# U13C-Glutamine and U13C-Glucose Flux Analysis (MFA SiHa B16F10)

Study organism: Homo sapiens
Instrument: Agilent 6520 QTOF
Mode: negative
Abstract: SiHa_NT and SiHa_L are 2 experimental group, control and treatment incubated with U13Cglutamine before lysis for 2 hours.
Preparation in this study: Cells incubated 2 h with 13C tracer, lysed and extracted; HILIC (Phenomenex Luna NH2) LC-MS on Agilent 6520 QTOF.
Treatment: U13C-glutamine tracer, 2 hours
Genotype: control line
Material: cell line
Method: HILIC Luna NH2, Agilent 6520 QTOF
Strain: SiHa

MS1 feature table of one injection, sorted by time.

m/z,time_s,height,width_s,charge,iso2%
349.075,1634,3.0e3,18,-,-
390.251,1634,1.5e3,32,-,-
483.307,1634,9.9e2,8,-,-
514.673,1635,3.0e3,19,2,-
501.664,1635,1.7e3,17,2,-
406.239,1635,1.5e3,5,-,-
435.276,1635,1.3e3,21,-,-
347.213,1635,1.2e3,21,-,-
276.880,1635,1.2e3,35,-,-
277.123,1635,1.0e3,27,-,-
196.997,1636,1.1e3,12,-,-
174.059,1637,3.1e3,162,-,-
295.159,1637,2.2e3,22,-,-
325.032,1637,2.1e3,18,-,-
193.057,1637,1.6e3,54,-,-
295.892,1637,1.2e3,26,-,-
291.056,1638,2.1e3,5,-,-
279.161,1638,1.4e3,6,-,-
591.335,1638,1.2e3,43,-,-
515.678,1638,1.1e3,20,-,-
430.971,1639,1.6e3,13,-,-
361.187,1640,1.6e3,16,-,-
297.153,1641,1.9e3,22,-,-
463.285,1641,1.3e3,10,-,-
517.091,1642,2.0e3,19,-,-
279.164,1642,1.5e3,9,-,-
318.149,1642,1.5e3,126,-,-
256.238,1642,1.3e3,11,-,-
256.959,1642,1.1e3,14,-,-
493.316,1642,1.0e3,27,-,-
217.102,1644,1.2e3,41,-,-
281.250,1644,1.2e3,18,-,-
474.294,1644,1.0e3,12,-,-
253.021,1645,2.9e3,158,-,-
347.209,1645,1.0e3,41,-,-
450.290,1645,1.0e3,24,-,-
347.098,1646,1.3e3,34,-,-
186.974,1647,2.9e3,118,-,-
346.120,1647,2.3e3,18,-,-
446.271,1647,1.1e3,19,-,-
270.882,1648,2.7e3,68,-,-
275.880,1648,1.5e3,35,-,-
176.934,1648,1.5e3,7,-,-
956.970,1650,1.3e3,9,-,-
261.128,1652,1.3e3,130,-,-
435.276,1652,1.2e3,13,-,-
489.292,1652,1.1e3,14,-,-
257.925,1653,2.4e3,98,-,-
293.176,1653,1.2e3,40,-,-
413.875,1653,1.0e3,7,-,-
519.109,1654,2.4e3,34,1,-
279.161,1654,9.8e2,20,-,-
418.252,1656,1.0e3,7,-,-
334.144,1659,1.2e3,21,-,-
416.870,1659,9.9e2,24,-,-
404.231,1660,1.4e3,34,-,-
176.928,1660,1.4e3,13,-,-
150.937,1661,1.2e3,78,-,-
520.108,1661,1.0e3,14,-,-
390.255,1662,1.1e3,8,-,-
521.107,1663,1.3e3,29,-,-
247.045,1663,1.1e3,21,-,-
457.280,1663,1.0e3,47,-,-
603.067,1664,2.2e3,28,1,-
459.306,1664,1.5e3,24,-,-
276.878,1664,1.1e3,25,-,-
291.101,1664,1.1e3,22,-,-
451.164,1664,9.9e2,20,-,-
354.859,1666,1.8e3,6,-,-
311.109,1666,1.8e3,6,-,-
364.890,1666,1.5e3,39,-,-
265.003,1666,1.2e3,29,-,-
307.078,1666,1.0e3,24,-,-
959.015,1667,1.8e3,27,-,-
409.226,1667,1.6e3,8,-,-
270.936,1667,1.2e3,8,-,-
168.967,1667,1.1e3,13,-,-
545.100,1668,2.8e3,32,-,-
427.139,1668,1.7e3,10,1,-
461.288,1668,1.5e3,60,-,-
177.040,1669,2.1e3,76,-,-
176.929,1669,1.2e3,10,-,-
491.801,1669,1.0e3,68,-,-
647.076,1670,1.2e3,17,1,-
431.831,1670,1.1e3,8,-,-
268.153,1670,1.0e3,46,-,-
354.856,1671,1.9e3,59,-,-
480.182,1671,1.3e3,19,-,-
390.248,1671,1.1e3,29,-,-
958.520,1672,1.4e3,28,-,-
249.024,1672,1.1e3,8,-,-
134.973,1672,1.1e3,62,-,-
413.875,1673,1.5e3,7,-,-
959.522,1675,1.1e3,31,-,-
461.292,1676,1.6e3,9,-,-
272.883,1677,1.5e3,73,-,-
339.897,1677,1.3e3,118,-,-
345.014,1677,1.2e3,30,-,-
265.007,1677,1.0e3,12,-,-
195.034,1678,2.1e3,111,-,-
432.264,1680,2.0e3,26,-,-
433.287,1680,1.6e3,4,-,-
295.153,1680,9.9e2,19,-,-
168.963,1682,1.4e3,44,-,-
277.121,1682,1.1e3,36,-,-
430.970,1682,1.0e3,22,-,-
536.807,1683,2.4e3,111,-,-
364.889,1684,1.9e3,63,-,-
267.148,1684,1.8e3,86,-,-
196.993,1684,1.3e3,25,-,-
433.139,1684,1.2e3,27,-,-
550.771,1684,1.0e3,22,-,-
413.825,1685,1.7e3,11,-,-
334.146,1685,1.3e3,13,-,-
287.912,1685,1.1e3,182,-,-
514.946,1686,1.2e3,144,-,-
209.066,1686,1.0e3,14,-,-
475.302,1687,1.3e3,30,-,-
612.785,1687,1.2e3,68,-,-
463.275,1687,1.0e3,29,-,-
459.301,1687,9.9e2,22,-,-
442.868,1687,9.9e2,46,-,-
436.970,1688,2.9e3,168,-,-
517.851,1688,1.3e3,62,-,-
413.873,1689,1.7e3,11,-,-
205.160,1689,1.7e3,21,-,-
517.131,1689,1.2e3,12,-,-
441.872,1689,1.2e3,157,-,-
595.779,1689,9.9e2,46,-,-
439.876,1690,1.4e3,43,-,-
367.241,1690,1.3e3,6,-,-
443.137,1690,1.1e3,5,-,-
390.309,1690,1.1e3,11,2,-
552.817,1691,2.1e3,116,-,-
578.816,1691,2.0e3,147,1,-
515.152,1691,1.9e3,27,-,-
533.811,1691,1.9e3,106,-,-
293.172,1691,1.3e3,8,-,-
577.818,1691,1.1e3,118,-,-
439.113,1692,1.9e3,145,-,-
481.174,1692,1.8e3,30,-,-
366.886,1692,1.1e3,31,-,-
289.056,1693,2.8e3,9,-,-
520.851,1693,9.9e2,11,-,-
535.808,1694,2.9e3,97,-,-
276.880,1694,1.2e3,33,-,-
440.872,1695,3.0e3,190,-,-
448.260,1695,1.2e3,34,-,-
260.918,1696,1.4e3,32,-,-
457.831,1697,2.3e3,146,-,-
439.877,1697,1.5e3,64,-,-
134.971,1697,1.1e3,17,-,-
410.243,1697,1.1e3,11,-,-
176.930,1698,1.5e3,34,-,-
539.145,1698,1.4e3,62,-,-
361.190,1698,1.1e3,17,-,-
541.161,1699,1.0e3,20,-,-
432.259,1700,1.3e3,10,-,-
268.151,1700,1.0e3,20,-,-
285.047,1701,2.4e3,44,-,-
233.048,1701,1.4e3,4,-,-
288.909,1702,2.9e3,232,-,-
500.840,1702,1.5e3,127,-,-
494.952,1702,1.2e3,29,-,-
209.070,1702,1.1e3,13,-,-
318.888,1703,2.6e3,149,-,-
259.923,1703,1.6e3,25,-,-
249.025,1703,1.4e3,9,-,-
293.176,1703,1.3e3,19,-,-
553.818,1703,9.8e2,87,-,-
518.849,1704,2.8e3,136,1,-
573.187,1704,9.9e2,19,-,-
277.126,1706,1.0e3,18,-,-
361.188,1707,1.2e3,64,-,-
275.881,1707,1.1e3,62,-,-
458.830,1708,1.9e3,85,-,-
233.044,1708,1.6e3,27,-,-
489.290,1708,1.1e3,11,-,-
272.099,1708,1.0e3,13,-,-
433.286,1709,1.2e3,19,-,-
431.228,1709,1.1e3,37,-,-
259.920,1710,1.4e3,11,-,-
469.212,1710,1.3e3,11,-,-
235.111,1710,1.1e3,50,-,-
196.904,1711,1.9e3,22,-,-
410.247,1711,1.7e3,54,-,-
719.179,1711,1.0e3,10,-,-
449.286,1711,1.0e3,8,-,-
517.091,1711,9.9e2,14,-,-
416.873,1712,1.5e3,131,-,-
983.001,1713,1.6e3,109,-,-
407.263,1713,1.5e3,67,-,-
369.240,1713,1.4e3,28,-,-
415.874,1714,1.9e3,149,-,-
313.251,1714,1.1e3,20,-,-
291.098,1714,1.0e3,13,-,-
307.078,1715,1.0e3,18,-,-
439.117,1717,1.9e3,9,-,-
475.296,1717,1.4e3,55,-,-
367.244,1718,3.1e3,39,-,-
